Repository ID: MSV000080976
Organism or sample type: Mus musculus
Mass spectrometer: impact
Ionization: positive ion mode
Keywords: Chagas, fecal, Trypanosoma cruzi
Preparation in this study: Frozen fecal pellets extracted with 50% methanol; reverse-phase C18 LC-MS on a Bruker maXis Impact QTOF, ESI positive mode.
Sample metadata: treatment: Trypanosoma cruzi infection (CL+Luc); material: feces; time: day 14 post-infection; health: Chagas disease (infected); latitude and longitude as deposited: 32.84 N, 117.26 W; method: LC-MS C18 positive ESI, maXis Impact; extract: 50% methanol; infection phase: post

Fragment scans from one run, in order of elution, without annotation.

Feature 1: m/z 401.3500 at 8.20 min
97.070	66
109.070	100
109.107	9
110.073	8
121.106	10
123.085	17
133.106	8
135.121	10
147.121	12
149.137	11
161.136	8
173.137	8
177.131	9
271.211	9
299.239	19
365.323	10
383.334	37
384.338	8

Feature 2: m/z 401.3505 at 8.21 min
81.076	7
95.091	9
97.070	61
107.090	8
109.070	100
109.106	8
121.106	11
123.085	16
133.105	8
135.121	8
147.121	9
149.137	8
177.132	9
271.208	7
299.241	16
365.322	8
383.334	29
384.337	8

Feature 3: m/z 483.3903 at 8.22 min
321.278	12
453.373	11
480.286	4
481.259	8
481.367	100

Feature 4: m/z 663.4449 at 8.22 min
103.044	33
117.096	100
157.108	29
175.137	85
186.129	33
233.180	40
313.203	31
375.202	39
389.255	39
433.241	37
447.296	42
491.283	44
505.341	24
549.325	38
607.366	46
634.427	29
660.448	23
661.464	86

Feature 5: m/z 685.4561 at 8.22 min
103.043	28
108.090	32
115.079	32
117.096	100
131.075	41
157.106	43
175.139	95
186.128	31
233.180	41
313.202	39
361.188	28
389.251	37
419.227	33
477.267	38
535.315	33
593.354	39
625.416	29
651.388	38

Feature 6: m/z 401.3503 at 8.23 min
95.091	9
97.070	66
109.070	100
109.106	8
110.073	8
121.106	10
123.085	17
133.105	8
135.122	9
147.121	9
149.137	8
159.121	7
161.137	7
177.131	9
299.240	13
365.323	7
383.334	24
384.336	7

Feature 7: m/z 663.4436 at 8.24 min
103.043	38
117.095	100
157.106	25
157.127	25
175.135	64
233.176	36
313.202	23
331.209	25
375.203	30
389.254	32
433.242	24
447.294	35
491.280	32
549.323	35
607.369	28
634.428	30
660.434	39
661.461	79

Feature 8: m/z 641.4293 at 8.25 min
117.058	32
117.096	100
131.074	20
175.137	72
186.129	27
233.176	35
313.201	24
331.174	26
389.218	52
389.251	30
447.265	24
505.301	35
563.345	33
581.383	26
581.722	21
612.415	57
612.921	34
621.386	32

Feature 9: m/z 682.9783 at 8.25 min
103.044	15
108.091	9
115.080	14
117.095	33
131.076	20
157.110	9
157.125	11
175.135	14
233.179	15
419.226	10
593.362	9
625.414	12
649.435	8
678.957	8
679.459	100
679.963	31
680.468	12
681.453	17

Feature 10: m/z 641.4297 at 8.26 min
117.058	47
117.096	100
157.111	21
175.137	46
186.127	19
313.202	39
331.210	24
389.218	61
389.248	44
429.280	21
447.264	56
505.301	40
563.336	34
581.389	19
612.411	71
612.923	40
613.417	24
621.387	41

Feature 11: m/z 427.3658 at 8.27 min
149.100	14
159.122	6
163.116	12
165.095	100
166.097	12
175.118	5
177.095	15
191.110	12
203.110	13
205.127	15
219.142	4
231.141	5
233.159	4

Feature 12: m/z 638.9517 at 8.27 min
117.059	44
117.096	77
157.106	32
175.137	60
337.024	33
389.219	54
447.258	38
525.177	31
563.340	32
581.244	100
582.249	35
612.417	61
612.917	37
621.378	29
635.427	37
635.737	45
636.065	34
637.304	43

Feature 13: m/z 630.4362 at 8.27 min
87.051	38
115.080	36
117.059	61
117.095	100
157.127	39
175.101	30
175.137	51
331.178	42
389.220	46
389.258	27
447.258	92
505.297	63
506.309	41
563.337	61
564.341	36
621.385	51
627.432	44
628.384	34

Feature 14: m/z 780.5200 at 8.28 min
87.049	23
99.086	34
115.080	21
117.096	100
157.108	33
157.124	26
175.136	86
186.128	39
233.178	50
313.201	26
377.178	25
389.253	46
447.293	41
505.334	20
551.306	26
609.346	28
667.389	32
725.428	32

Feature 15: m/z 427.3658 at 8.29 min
137.100	5
149.100	13
163.116	12
165.095	100
166.099	11
177.094	16
191.110	12
203.110	6
205.126	15
219.141	8

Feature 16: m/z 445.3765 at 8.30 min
95.091	7
107.092	5
121.104	5
149.100	15
151.080	5
163.116	12
165.095	100
166.098	17
175.116	6
177.095	15
191.110	14
201.129	5
203.109	11
205.126	25
217.127	6
219.141	7
233.156	6
427.357	11

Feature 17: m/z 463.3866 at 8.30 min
149.100	10
163.116	9
165.095	100
166.098	11
175.115	5
177.096	17
191.110	14
203.110	11
205.125	18
219.142	6
231.141	9
427.360	23
428.363	9

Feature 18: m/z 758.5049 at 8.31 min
99.085	39
103.044	28
117.096	100
157.109	31
157.126	34
175.137	90
186.128	50
233.177	37
331.213	26
333.154	25
389.252	49
447.294	44
449.239	40
505.334	27
565.321	34
623.360	29
681.402	45
739.443	45

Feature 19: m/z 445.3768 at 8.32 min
109.108	6
137.102	5
149.101	17
151.080	15
163.117	10
165.095	100
166.099	10
177.095	16
189.130	6
191.112	17
201.132	5
203.111	12
203.151	5
205.126	19
219.139	9
427.358	9
443.310	5
443.337	8

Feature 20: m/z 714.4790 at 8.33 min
99.086	28
103.044	35
115.080	30
117.096	100
157.107	37
175.136	63
186.129	43
233.179	40
313.201	32
361.184	27
389.254	53
419.227	45
447.294	29
477.271	30
535.310	37
593.353	32
651.396	34
709.435	44

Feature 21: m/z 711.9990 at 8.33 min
103.044	23
115.080	23
117.096	100
157.107	28
157.127	30
175.136	89
233.178	34
389.256	34
419.228	36
447.295	36
477.271	29
535.308	25
593.352	49
651.393	38
708.476	30
708.976	23
709.126	26
709.443	52

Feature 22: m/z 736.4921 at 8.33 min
99.085	39
103.043	28
108.091	30
115.080	39
117.096	100
157.108	39
157.128	39
175.137	95
186.128	36
233.178	48
313.202	38
389.253	46
447.297	64
505.338	41
579.332	32
621.423	29
637.377	38
679.462	27

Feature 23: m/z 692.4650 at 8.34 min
87.050	23
103.044	31
115.081	26
117.095	100
157.107	30
175.136	49
186.128	32
233.177	38
331.214	25
375.203	26
389.254	37
433.240	48
447.297	31
491.282	44
505.338	30
549.322	45
607.372	42
665.405	46

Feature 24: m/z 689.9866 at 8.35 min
103.044	32
117.095	100
133.090	29
157.107	32
157.127	28
175.136	84
186.128	34
233.180	43
313.203	34
375.202	28
389.252	39
433.243	37
447.293	27
491.284	42
549.323	31
607.370	29
665.410	46
686.466	25

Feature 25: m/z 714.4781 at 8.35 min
99.085	29
103.044	33
115.080	21
117.095	100
147.070	25
157.108	54
175.137	78
233.178	45
331.213	33
389.255	39
419.225	29
447.291	25
477.273	40
505.338	25
535.309	31
593.352	35
651.393	28
709.435	45

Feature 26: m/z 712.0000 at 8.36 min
99.085	22
103.044	29
117.096	61
131.074	23
157.126	24
175.137	70
205.111	27
233.177	46
389.252	32
419.228	28
477.272	23
651.393	23
708.476	89
708.789	61
708.983	49
709.127	62
709.458	100
709.792	23

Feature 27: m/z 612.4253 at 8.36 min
87.050	19
115.079	22
117.095	100
133.092	22
157.126	28
175.137	54
233.176	37
255.162	25
313.201	47
331.209	35
371.245	29
389.254	76
447.293	80
448.303	22
503.316	21
505.337	73
563.379	51
609.351	23

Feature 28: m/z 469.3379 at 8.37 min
187.040	100
188.044	10
205.050	5

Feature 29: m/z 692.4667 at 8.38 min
87.050	32
99.087	54
117.096	100
133.090	48
157.108	69
157.125	42
175.136	82
233.179	44
313.199	49
331.207	29
389.252	45
433.248	38
491.289	36
505.341	27
549.329	49
607.368	40
665.414	43
689.448	50

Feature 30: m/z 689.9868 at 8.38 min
99.084	23
103.045	23
115.078	27
117.096	81
131.075	24
133.090	43
144.080	23
157.129	29
175.138	64
233.179	41
375.204	29
433.243	23
491.282	25
549.326	28
686.466	100
686.959	47
687.470	44
688.471	25

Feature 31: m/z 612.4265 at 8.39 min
99.084	25
115.080	26
117.095	100
133.093	30
157.111	31
157.125	35
175.136	69
233.179	33
331.212	44
369.353	55
370.355	66
371.239	29
371.359	57
389.249	87
447.293	87
505.336	82
563.378	31
609.340	31

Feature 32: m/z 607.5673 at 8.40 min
95.091	10
109.106	10
123.120	9
135.121	11
137.136	8
149.137	14
163.152	12
175.152	8
189.167	13
203.183	10
205.199	15
217.198	11
243.213	13
257.229	13
259.243	8
285.260	15
369.353	100
370.356	32

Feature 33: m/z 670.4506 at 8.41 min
99.085	46
117.059	45
117.096	100
157.108	32
157.127	43
175.137	89
233.178	38
313.202	31
331.177	27
389.219	52
389.253	65
447.258	68
505.301	48
563.341	49
564.346	25
621.386	46
641.437	42
641.938	37

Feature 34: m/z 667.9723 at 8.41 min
115.080	32
117.059	30
117.095	84
175.137	75
233.180	39
389.216	35
389.252	38
447.264	33
447.293	40
505.298	38
563.346	40
641.441	28
641.933	31
664.454	28
664.769	66
665.097	100
665.433	74
665.767	44

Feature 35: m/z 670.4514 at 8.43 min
99.086	39
117.059	57
117.096	100
157.125	36
175.137	62
233.179	37
313.199	38
389.217	43
389.252	51
447.259	56
447.293	36
505.304	54
563.337	38
563.378	46
610.080	37
610.406	37
641.430	35
641.941	36

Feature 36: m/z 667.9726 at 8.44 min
117.095	48
157.128	20
175.136	40
233.179	27
389.223	24
389.249	29
447.259	30
447.289	21
505.302	25
621.383	18
641.443	18
641.939	22
664.456	49
664.764	88
664.955	25
665.096	100
665.435	59
665.767	32

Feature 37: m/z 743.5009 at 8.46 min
103.044	28
117.096	100
157.108	44
175.136	77
186.129	36
233.178	40
313.200	26
371.242	29
389.253	57
419.228	30
447.296	50
477.270	33
505.336	37
535.310	27
563.378	28
651.393	32
679.460	27
709.438	37

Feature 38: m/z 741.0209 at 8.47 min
99.086	33
115.080	27
117.096	100
157.108	31
157.127	45
175.137	99
186.128	30
233.179	48
389.252	48
409.270	27
447.294	38
467.309	25
477.267	28
505.336	32
535.310	24
651.395	26
709.440	28
737.495	28

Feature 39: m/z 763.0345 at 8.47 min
99.086	31
103.044	24
115.080	38
117.096	92
157.126	38
175.137	100
186.128	27
233.178	58
447.294	30
521.294	30
579.342	24
637.381	28
695.419	27
753.460	31
759.514	68
759.855	35
760.007	29
760.193	28

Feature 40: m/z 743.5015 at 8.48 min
99.086	41
115.080	33
117.096	100
157.108	42
157.126	40
175.137	87
186.128	41
233.179	38
313.201	37
389.253	63
419.227	41
447.294	57
477.265	36
505.337	49
563.377	38
593.354	46
651.394	39
709.432	39

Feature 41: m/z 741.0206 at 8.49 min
99.084	34
115.081	32
117.096	100
157.107	35
157.127	43
175.137	85
186.127	48
233.178	43
313.201	30
389.253	45
409.270	37
438.290	35
447.296	61
467.311	29
505.337	36
563.379	31
651.394	29
737.501	39

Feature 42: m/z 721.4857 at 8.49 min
99.085	33
103.044	40
117.095	100
157.108	38
157.127	67
175.137	83
186.129	37
233.178	45
331.213	30
375.202	34
389.254	45
433.242	40
447.293	46
491.286	37
505.335	31
549.330	33
607.367	48
665.411	50

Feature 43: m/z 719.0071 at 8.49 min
99.085	39
103.043	24
115.080	29
117.096	100
157.107	27
157.126	33
175.138	80
186.128	32
233.179	46
313.203	23
375.202	31
389.251	29
433.244	34
447.295	47
491.285	35
549.330	31
607.366	35
665.411	32

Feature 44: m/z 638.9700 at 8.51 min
87.050	9
117.095	47
157.126	10
175.138	38
233.178	12
313.206	9
331.213	13
389.253	36
390.257	9
447.298	25
505.335	20
563.381	17
621.424	15
635.412	65
635.747	100
636.082	65
636.417	26
636.753	11

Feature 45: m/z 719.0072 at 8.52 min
99.086	26
103.043	20
115.080	25
117.096	100
157.108	22
157.126	23
161.085	32
175.137	49
186.128	20
233.179	36
331.212	19
375.205	27
389.252	29
433.239	37
447.293	33
549.325	25
607.364	33
665.412	19

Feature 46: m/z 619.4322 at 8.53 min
87.047	47
117.097	100
133.091	74
144.084	38
157.125	34
175.137	64
177.118	57
233.176	46
313.202	54
331.214	42
389.252	74
447.296	70
448.295	34
505.333	72
539.302	46
540.009	37
563.376	46
597.350	68

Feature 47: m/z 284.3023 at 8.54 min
88.082	11
95.090	3
102.095	6
116.110	4
152.021	6
284.298	100

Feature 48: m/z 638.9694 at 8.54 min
99.085	13
117.095	39
157.125	18
175.138	48
186.128	18
233.177	18
313.205	18
389.254	36
447.295	40
505.335	31
563.375	23
621.420	21
635.412	68
635.752	100
636.081	84
636.418	38
636.751	12
637.405	13

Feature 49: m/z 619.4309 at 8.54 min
115.080	35
117.096	100
133.090	33
157.126	36
175.136	97
177.116	29
331.213	31
389.250	91
447.295	80
481.265	46
505.338	57
513.315	38
539.304	35
540.004	36
542.338	34
563.370	37
571.360	36
597.351	46

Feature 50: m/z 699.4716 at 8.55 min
87.050	30
99.086	29
117.060	26
117.096	100
157.108	28
157.127	26
175.137	57
233.180	31
313.204	28
389.219	32
389.253	44
447.259	49
447.293	39
505.306	31
505.332	38
563.350	30
621.386	33
679.424	45

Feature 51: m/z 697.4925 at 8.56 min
99.086	26
115.079	35
117.058	22
117.096	100
133.091	31
175.137	65
186.129	24
233.178	34
389.218	26
389.253	26
447.261	22
447.290	33
505.305	29
505.332	27
563.342	26
621.378	27
670.457	33
679.421	21

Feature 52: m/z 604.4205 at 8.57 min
99.085	27
115.080	27
117.096	100
133.090	35
144.082	32
175.137	48
233.178	30
313.201	39
331.212	35
369.350	38
389.255	48
437.240	39
447.296	64
495.280	31
505.336	48
520.320	24
553.320	24
563.374	24

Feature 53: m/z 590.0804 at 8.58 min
87.050	47
115.081	42
117.096	100
133.091	47
157.126	49
175.135	67
233.179	41
313.203	43
331.213	63
371.237	46
389.248	67
393.214	50
440.272	43
447.292	82
498.313	40
505.337	83
506.336	42
567.332	43

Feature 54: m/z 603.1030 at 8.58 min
115.079	33
117.096	100
133.089	46
175.138	71
177.117	45
313.202	72
331.213	48
371.246	32
389.253	93
433.265	34
447.297	79
495.276	33
505.335	51
553.318	34
563.382	52
600.715	59
601.052	37
601.399	42

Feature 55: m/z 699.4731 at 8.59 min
99.085	29
117.096	100
157.108	32
157.127	28
175.137	74
186.127	30
313.202	28
389.217	46
389.254	60
447.261	56
447.295	50
505.293	29
505.331	36
563.351	30
621.385	37
670.458	38
670.960	34
679.427	49

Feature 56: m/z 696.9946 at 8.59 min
89.065	23
115.080	29
117.096	100
133.090	22
157.109	37
157.127	37
175.137	83
233.177	26
313.205	22
389.219	27
389.255	45
447.257	44
447.297	44
505.335	32
563.344	47
621.387	28
670.461	39
693.473	58

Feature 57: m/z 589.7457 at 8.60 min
117.095	83
133.091	27
157.126	23
175.138	67
233.178	38
255.160	27
313.203	23
331.209	28
371.237	54
389.252	78
393.209	57
447.294	100
498.312	27
505.335	61
509.292	38
563.375	44
567.337	57
586.377	21

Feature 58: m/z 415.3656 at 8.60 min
123.086	7
151.080	100
152.083	11
177.095	6
191.110	23
205.129	4

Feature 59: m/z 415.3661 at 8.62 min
151.080	100
152.083	11
191.110	20
205.127	7

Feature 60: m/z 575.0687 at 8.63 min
87.048	32
99.087	27
115.079	21
117.095	92
133.091	47
157.109	23
175.137	71
313.201	27
331.212	48
349.188	22
371.239	23
389.252	57
407.228	32
447.294	100
448.293	24
505.332	80
523.312	26
563.373	37

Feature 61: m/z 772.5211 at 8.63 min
103.044	41
117.096	100
157.110	28
157.127	30
175.137	74
186.128	38
233.177	43
313.204	25
389.253	49
419.230	34
447.296	48
477.267	30
505.335	31
535.311	35
593.354	43
651.397	39
709.433	37
767.478	36

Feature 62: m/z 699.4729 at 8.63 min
89.065	29
99.086	25
117.097	100
157.127	24
175.136	68
186.126	27
313.199	28
331.212	43
389.248	50
447.272	34
447.293	43
505.305	34
621.390	25
639.426	40
639.762	53
640.102	48
670.463	34
679.443	28

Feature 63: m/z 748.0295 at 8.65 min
99.085	13
117.096	52
157.108	12
157.127	25
175.139	30
186.128	12
233.178	16
389.251	20
447.297	18
491.287	16
607.368	14
665.409	17
723.450	13
744.847	83
745.182	100
745.516	78
745.851	31
746.186	14

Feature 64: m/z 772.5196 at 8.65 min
99.086	3
115.080	4
117.096	11
157.108	5
175.137	7
186.128	5
233.180	4
389.256	4
419.228	4
447.294	3
477.270	3
505.337	4
535.313	4
593.354	3
651.393	4
709.432	4
767.476	4
772.509	100

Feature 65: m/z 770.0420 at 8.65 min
87.049	31
99.086	51
115.080	54
117.096	100
157.108	43
157.125	41
175.136	88
186.129	36
233.177	44
389.253	44
419.225	34
447.295	52
477.271	38
651.392	48
652.398	32
709.444	37
766.516	34
767.480	47

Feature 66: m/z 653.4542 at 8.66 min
89.066	27
99.085	30
115.079	45
117.096	100
133.090	71
157.127	60
175.138	77
177.118	36
233.177	48
389.253	40
447.297	37
449.276	24
477.288	28
505.329	36
595.399	33
621.413	28
641.374	33
650.085	29

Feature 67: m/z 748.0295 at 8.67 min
99.086	18
103.044	15
117.096	51
157.127	20
175.138	34
233.177	20
375.201	12
389.253	22
433.243	12
447.294	17
491.284	15
665.406	11
723.455	14
744.850	79
745.182	100
745.516	83
745.849	38
746.179	16

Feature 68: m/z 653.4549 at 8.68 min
87.050	32
89.066	32
99.085	42
115.080	35
117.097	100
133.090	50
157.127	31
175.137	73
177.117	45
233.178	34
331.212	34
389.255	44
447.296	61
477.302	32
505.335	58
621.418	37
641.382	35
651.431	40

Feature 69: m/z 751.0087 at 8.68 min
103.044	28
115.080	30
117.096	77
175.136	36
233.177	30
389.251	41
433.244	28
447.294	52
491.283	31
505.338	32
549.324	23
607.367	33
665.409	30
723.456	37
747.487	78
747.821	100
748.155	94
748.488	33

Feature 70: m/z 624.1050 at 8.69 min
87.050	6
89.065	6
99.086	9
115.081	5
117.096	15
133.090	9
175.136	14
331.208	5
389.254	8
447.291	10
505.333	8
540.003	8
593.390	6
620.730	6
621.083	7
621.415	7
621.744	5
622.030	100

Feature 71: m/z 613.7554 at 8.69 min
87.049	11
103.043	8
117.096	36
133.091	7
157.127	15
175.137	20
331.212	11
371.243	9
389.251	27
407.191	11
447.298	15
476.285	8
505.336	16
563.377	9
610.734	100
611.071	88
611.403	56
611.740	21

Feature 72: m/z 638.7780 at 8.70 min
87.050	53
99.085	37
115.080	47
117.096	100
133.091	44
157.126	28
175.137	67
233.179	47
313.200	24
389.255	51
397.236	22
447.294	61
481.268	32
505.337	49
539.305	28
563.375	40
597.342	37
621.419	28

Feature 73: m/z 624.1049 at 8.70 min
87.049	7
89.064	6
99.083	6
115.081	5
117.095	23
133.090	17
175.137	19
177.114	11
331.214	9
389.253	11
447.294	10
448.300	6
505.339	7
540.010	10
563.374	8
611.356	5
621.417	7
622.030	100

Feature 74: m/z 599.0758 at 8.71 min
87.050	16
103.043	14
117.096	57
133.092	16
175.137	30
313.201	17
331.214	22
363.163	25
389.251	48
447.293	34
505.334	28
563.376	18
595.332	16
596.060	100
596.391	85
596.728	46
597.063	24
597.405	15
